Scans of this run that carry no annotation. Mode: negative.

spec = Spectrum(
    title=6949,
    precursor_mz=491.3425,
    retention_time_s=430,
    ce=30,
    data=[(433.2648,100.0),(434.2665,13.5)]
)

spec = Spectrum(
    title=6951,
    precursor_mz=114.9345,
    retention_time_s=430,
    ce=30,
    data=[(97.9316,2.2),(114.9345,100.0)]
)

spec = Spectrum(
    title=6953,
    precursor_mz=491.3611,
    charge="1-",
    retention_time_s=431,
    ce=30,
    data=[(148.8108,3.2),(212.0721,3.1),(225.0081,3.9),(433.2643,6.3),(434.2669,50.0),(435.2639,100.0),(436.2661,5.9)]
)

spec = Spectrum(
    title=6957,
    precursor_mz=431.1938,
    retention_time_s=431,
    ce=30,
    data=[(100.9344,2.7),(160.9001,2.5),(162.9167,13.1),(177.9034,8.9),(178.9118,24.3),(179.9138,2.1),(395.1710,2.9),(413.1835,16.7),(414.1829,3.0),(431.1946,100.0)]
)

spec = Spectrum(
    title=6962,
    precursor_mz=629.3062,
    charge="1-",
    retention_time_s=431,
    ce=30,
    data=[(255.2345,4.7),(461.0995,43.7),(462.1005,9.1),(583.3000,100.0),(584.3011,18.8)]
)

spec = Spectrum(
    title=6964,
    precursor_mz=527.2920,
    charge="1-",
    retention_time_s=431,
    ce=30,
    data=[(116.9288,19.3),(391.2354,100.0),(392.2368,12.9),(393.2366,4.8),(394.2389,4.7),(463.2748,4.1),(465.2545,5.0),(481.2869,4.8)]
)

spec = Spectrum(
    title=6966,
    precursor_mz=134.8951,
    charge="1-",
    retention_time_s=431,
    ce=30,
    data=[(134.8665,3.7),(134.8952,100.0),(134.9167,0.7),(134.9221,0.7),(134.9393,0.6)]
)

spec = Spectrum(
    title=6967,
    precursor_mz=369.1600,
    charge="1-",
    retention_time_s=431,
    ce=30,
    data=[(88.9742,32.4),(163.1134,68.7),(168.9902,100.0),(323.1566,37.4),(323.3323,70.5),(351.2871,41.7)]
)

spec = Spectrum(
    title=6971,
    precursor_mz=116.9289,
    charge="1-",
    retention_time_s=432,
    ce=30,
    data=[(99.9261,1.9),(116.9290,100.0)]
)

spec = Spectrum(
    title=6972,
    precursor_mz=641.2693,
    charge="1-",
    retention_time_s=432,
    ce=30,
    data=[(99.9263,3.8),(116.9289,100.0),(117.9296,4.9),(425.1992,3.6),(463.2746,31.6),(464.2802,3.1),(470.2166,3.3),(471.2148,3.8),(505.3231,26.6),(506.3264,3.1),(508.3239,4.2)]
)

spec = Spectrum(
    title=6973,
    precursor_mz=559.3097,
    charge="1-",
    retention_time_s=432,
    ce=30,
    data=[(61.9889,20.4),(141.8979,12.9),(154.8854,12.1),(227.2031,76.0),(240.1690,14.9),(354.8537,13.4),(391.2361,98.2),(392.2315,19.7),(559.3105,100.0)]
)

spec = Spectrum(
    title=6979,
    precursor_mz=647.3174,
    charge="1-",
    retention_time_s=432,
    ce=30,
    data=[(78.9593,10.6),(116.9293,3.2),(152.9963,28.4),(241.2184,3.3),(255.2337,100.0),(256.2372,3.2),(346.9223,5.5),(388.9680,10.4),(391.2270,8.1),(409.2371,5.5),(461.0094,3.3),(469.2140,24.0),(470.2175,3.5),(583.2974,13.8),(628.5258,28.6),(629.5244,14.0)]
)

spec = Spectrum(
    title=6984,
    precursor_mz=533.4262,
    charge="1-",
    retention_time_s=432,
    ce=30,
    data=[(96.9603,2.9),(290.1167,1.6),(509.7822,1.8),(533.4258,100.0)]
)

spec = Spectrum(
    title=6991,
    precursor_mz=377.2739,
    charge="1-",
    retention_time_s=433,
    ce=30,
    data=[(76.3097,87.6),(85.8386,86.9),(112.6166,85.6),(190.4389,82.9),(218.5217,87.1),(269.8923,100.0),(273.8136,94.3)]
)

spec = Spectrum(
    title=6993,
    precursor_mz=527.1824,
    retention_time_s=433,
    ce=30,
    data=[(116.9287,19.4),(391.2353,100.0),(392.2378,11.5),(393.2362,6.2),(394.2354,10.8),(465.2562,4.5),(481.2903,5.9)]
)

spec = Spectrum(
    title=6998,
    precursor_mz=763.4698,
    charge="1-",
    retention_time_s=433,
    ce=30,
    data=[(116.9289,100.0),(117.9292,3.2),(152.9968,3.3),(202.0987,3.1),(255.2336,16.4),(269.2488,12.3),(270.2527,4.9),(281.2489,5.9),(282.2532,4.2),(283.2650,6.3),(297.2810,3.3),(584.3033,3.5),(585.3022,8.6),(627.5237,34.0),(628.5282,4.5),(630.5253,4.1),(701.5443,3.0)]
)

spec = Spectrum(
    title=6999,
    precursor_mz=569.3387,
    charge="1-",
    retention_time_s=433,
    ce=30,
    data=[(391.2355,58.6),(392.2378,100.0),(393.2354,73.7),(394.2358,6.4),(506.3299,3.2),(507.3206,3.6),(525.3325,6.2)]
)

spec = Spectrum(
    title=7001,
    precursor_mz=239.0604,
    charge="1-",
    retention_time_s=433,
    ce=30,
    data=[(91.0224,5.9),(223.0290,100.0),(224.0296,6.8)]
)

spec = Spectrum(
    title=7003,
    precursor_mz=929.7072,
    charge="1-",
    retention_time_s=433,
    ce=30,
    data=[(99.9262,6.5),(114.9349,3.0),(116.9290,100.0),(117.9287,4.8)]
)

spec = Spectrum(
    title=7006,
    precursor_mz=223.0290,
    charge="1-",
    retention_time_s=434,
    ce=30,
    data=[(222.9534,0.6),(222.9714,0.7),(223.0290,100.0),(223.0746,0.7),(223.0863,0.7)]
)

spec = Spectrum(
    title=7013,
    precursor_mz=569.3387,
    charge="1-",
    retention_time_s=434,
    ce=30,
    data=[(391.2354,64.0),(392.2376,100.0),(393.2354,83.0),(394.2378,7.5),(506.3254,3.8),(507.3248,4.0),(524.3373,3.4),(525.3316,6.0)]
)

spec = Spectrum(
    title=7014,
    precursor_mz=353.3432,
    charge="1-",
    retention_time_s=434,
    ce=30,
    data=[(72.9382,1.1),(353.3440,100.0)]
)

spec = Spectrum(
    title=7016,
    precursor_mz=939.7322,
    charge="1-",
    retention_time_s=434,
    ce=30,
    data=[(99.9259,8.6),(100.9342,5.7),(114.9351,5.7),(116.9290,100.0),(117.9294,11.5),(118.9271,4.1),(205.9729,3.7),(221.1544,4.5),(241.2167,6.5),(253.2205,3.6),(255.2334,6.8),(256.2363,3.5),(262.7089,3.3),(279.2345,9.0),(280.2372,5.8),(281.2495,5.4),(283.2643,4.2),(461.7276,3.6),(476.5193,3.9),(528.1873,9.3),(542.2158,7.2),(543.2085,5.7),(615.2297,4.8),(893.5607,4.3)]
)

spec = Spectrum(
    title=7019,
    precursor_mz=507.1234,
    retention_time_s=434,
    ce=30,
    data=[(70.0661,9.2),(223.0283,12.6),(329.0011,9.9),(347.0174,7.4),(410.2047,7.9),(461.0992,100.0),(462.1030,16.7)]
)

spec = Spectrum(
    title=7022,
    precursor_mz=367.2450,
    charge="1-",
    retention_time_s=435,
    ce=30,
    data=[(51.9037,70.1),(156.8008,71.8),(161.0098,100.0),(199.7691,73.6),(218.8596,72.6)]
)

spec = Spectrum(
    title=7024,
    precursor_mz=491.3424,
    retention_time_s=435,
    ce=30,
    data=[(433.2649,100.0),(434.2661,12.3)]
)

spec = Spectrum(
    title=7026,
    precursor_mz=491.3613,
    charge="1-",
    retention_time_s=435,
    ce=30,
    data=[(433.2646,100.0),(434.2664,13.0),(491.3592,4.5)]
)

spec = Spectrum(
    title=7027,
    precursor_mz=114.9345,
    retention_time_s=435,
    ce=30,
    data=[(97.9317,2.3),(114.9345,100.0)]
)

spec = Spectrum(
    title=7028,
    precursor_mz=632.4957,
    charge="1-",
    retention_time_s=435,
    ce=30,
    data=[(364.2534,7.4),(365.2569,0.7),(406.2635,1.9),(462.0998,1.8),(463.0991,0.9),(464.1000,1.0),(586.3009,2.2),(632.4944,100.0)]
)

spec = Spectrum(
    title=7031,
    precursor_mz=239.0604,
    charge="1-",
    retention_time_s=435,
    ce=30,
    data=[(91.0224,8.5),(223.0291,100.0),(224.0296,60.5),(225.0264,14.0)]
)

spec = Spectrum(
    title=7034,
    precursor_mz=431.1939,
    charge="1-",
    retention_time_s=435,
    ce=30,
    data=[(84.8926,1.7),(100.9339,3.5),(162.9164,14.8),(177.9039,9.3),(178.9115,23.4),(192.9274,2.0),(205.9343,2.1),(319.6636,1.5),(375.2808,2.1),(413.1831,14.1),(414.1874,2.5),(431.1944,100.0)]
)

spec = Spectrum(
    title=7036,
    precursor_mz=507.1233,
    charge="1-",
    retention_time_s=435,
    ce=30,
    data=[(61.9884,9.3),(116.9289,47.3),(152.9969,8.7),(165.0417,12.2),(223.0289,22.4),(238.8802,9.1),(241.2175,13.5),(255.2327,8.9),(255.8806,6.7),(281.2491,9.1),(329.0013,11.0),(461.0990,99.9),(462.0237,9.8),(462.0998,100.0),(463.0966,26.5),(463.4541,12.0),(473.1497,11.2),(491.1620,10.2)]
)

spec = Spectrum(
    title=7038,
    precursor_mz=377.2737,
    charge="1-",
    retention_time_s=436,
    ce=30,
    data=[(53.0626,81.6),(102.1563,86.7),(110.6561,80.7),(152.3262,100.0)]
)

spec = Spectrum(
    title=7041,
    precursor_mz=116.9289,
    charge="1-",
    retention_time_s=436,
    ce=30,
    data=[(99.9261,2.1),(116.9290,100.0)]
)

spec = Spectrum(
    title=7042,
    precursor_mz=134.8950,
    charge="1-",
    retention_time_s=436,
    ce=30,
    data=[(134.8683,3.6),(134.8952,100.0),(134.9218,0.6),(134.9390,0.7)]
)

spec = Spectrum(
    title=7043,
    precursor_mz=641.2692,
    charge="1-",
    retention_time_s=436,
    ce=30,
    data=[(116.9289,100.0),(117.9286,5.2),(425.1989,3.2),(463.2754,28.1),(471.2146,3.3),(505.3221,23.8),(506.3254,3.2),(508.3287,3.0)]
)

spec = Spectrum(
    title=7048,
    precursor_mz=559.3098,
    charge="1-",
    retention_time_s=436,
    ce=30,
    data=[(79.9205,6.3),(125.8343,7.1),(227.2027,100.0),(333.3579,6.7),(391.2339,44.0),(423.1818,7.5),(559.3098,60.7)]
)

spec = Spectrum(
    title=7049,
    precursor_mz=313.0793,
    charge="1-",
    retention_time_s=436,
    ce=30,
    data=[(74.9913,8.3),(91.0224,100.0),(93.0018,3.5),(297.0476,5.1)]
)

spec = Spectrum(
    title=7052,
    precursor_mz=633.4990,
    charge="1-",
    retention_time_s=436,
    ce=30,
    data=[(96.9604,1.3),(116.9292,0.9),(175.0400,2.1),(255.2350,0.9),(364.2526,10.6),(365.2559,4.6),(397.1957,0.7),(406.2630,3.2),(425.1984,1.7),(462.1029,0.8),(463.0965,2.7),(541.3856,0.9),(559.4028,1.7),(587.3012,1.8),(614.4654,0.7),(615.4606,1.1),(633.4988,100.0)]
)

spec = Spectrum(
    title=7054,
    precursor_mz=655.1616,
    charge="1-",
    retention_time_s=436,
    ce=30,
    data=[(74.9121,6.1),(91.0226,22.3),(116.9294,21.3),(165.0411,16.8),(223.0296,9.6),(267.2359,7.1),(278.2212,6.2),(309.3196,7.3),(355.3253,19.6),(356.3259,5.6),(380.3553,6.2),(388.9687,67.7),(389.9692,69.9),(390.9670,100.0),(391.9677,8.6),(398.3645,13.3),(410.3666,15.2),(455.6953,6.1),(503.0572,13.1),(504.0568,32.3),(505.0528,32.8),(511.1793,6.0),(521.7181,5.6),(523.2427,10.3),(608.5655,12.9),(609.5660,7.8)]
)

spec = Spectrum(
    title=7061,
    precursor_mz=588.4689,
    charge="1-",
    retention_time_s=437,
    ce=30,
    data=[(253.2187,0.8),(255.2338,5.9),(256.2371,1.5),(333.2131,1.0),(542.2547,1.9),(543.2527,0.5),(588.4683,100.0)]
)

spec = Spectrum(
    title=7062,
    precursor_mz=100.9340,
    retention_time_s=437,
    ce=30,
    data=[(59.0142,1.2),(73.0298,1.9),(100.9340,100.0)]
)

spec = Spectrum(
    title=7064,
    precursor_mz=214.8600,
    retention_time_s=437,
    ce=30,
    data=[(114.9346,18.2),(116.9291,25.0),(134.0077,4.1),(150.0429,3.1),(197.8573,100.0),(198.8572,3.3),(214.8601,92.4)]
)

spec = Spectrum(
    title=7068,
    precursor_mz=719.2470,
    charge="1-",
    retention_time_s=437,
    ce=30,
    data=[(78.9595,3.3),(116.9289,100.0),(117.9294,3.8),(152.9967,7.9),(227.2025,3.4),(241.2181,19.7),(253.2180,66.6),(254.2207,5.2),(255.2338,41.7),(267.2343,12.5),(281.2507,5.5),(604.3547,4.8),(628.5219,4.7),(673.5665,3.6),(674.4337,3.5)]
)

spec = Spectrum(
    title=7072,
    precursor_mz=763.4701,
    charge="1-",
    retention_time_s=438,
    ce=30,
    data=[(99.9262,3.3),(116.9290,100.0),(117.9293,3.6),(202.1008,3.7),(255.2337,12.2),(269.2488,11.6),(270.2530,4.3),(283.2651,3.8),(297.2824,3.5),(391.2336,3.0),(585.3036,8.2),(627.5232,27.3),(628.5274,3.8),(630.5267,4.3)]
)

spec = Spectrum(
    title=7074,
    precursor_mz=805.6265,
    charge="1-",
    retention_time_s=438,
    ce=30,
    data=[(255.2340,12.4),(256.2369,3.8),(281.2496,25.6),(282.2530,12.0),(627.5231,100.0),(628.5259,18.4),(759.6221,4.7)]
)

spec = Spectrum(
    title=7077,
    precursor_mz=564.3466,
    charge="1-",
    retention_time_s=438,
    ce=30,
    data=[(85.0047,0.6),(175.1155,0.8),(346.1792,0.7),(540.8053,0.5),(564.3463,100.0)]
)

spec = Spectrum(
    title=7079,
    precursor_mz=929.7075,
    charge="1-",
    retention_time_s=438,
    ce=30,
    data=[(99.9259,5.2),(114.9345,3.5),(116.9290,100.0),(117.9293,5.0)]
)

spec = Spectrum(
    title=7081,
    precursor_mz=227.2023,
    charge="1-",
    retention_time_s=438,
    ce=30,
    data=[(227.1251,0.6),(227.1425,0.7),(227.2023,100.0),(227.2617,0.6)]
)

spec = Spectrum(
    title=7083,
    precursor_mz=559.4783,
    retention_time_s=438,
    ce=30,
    data=[(227.2023,100.0),(228.2057,5.7)]
)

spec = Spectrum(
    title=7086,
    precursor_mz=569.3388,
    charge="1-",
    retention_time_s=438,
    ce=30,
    data=[(391.2352,100.0),(392.2375,12.9),(505.3230,3.2),(523.3333,4.2)]
)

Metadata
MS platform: Thermo Orbitrap Exploris 120
Preparation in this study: Milk culture extracted with methanol and methyl tert-butyl ether, filtered 0.22 um; reversed-phase UHPLC (HSS T3) on Orbitrap, full scan m/z 70-1050, positive and negative ESI; Compound Discoverer.
Method: negative ion mode
Strain: isolate FR1
Material: sterilized milk culture
Group: thermophile
Treatment: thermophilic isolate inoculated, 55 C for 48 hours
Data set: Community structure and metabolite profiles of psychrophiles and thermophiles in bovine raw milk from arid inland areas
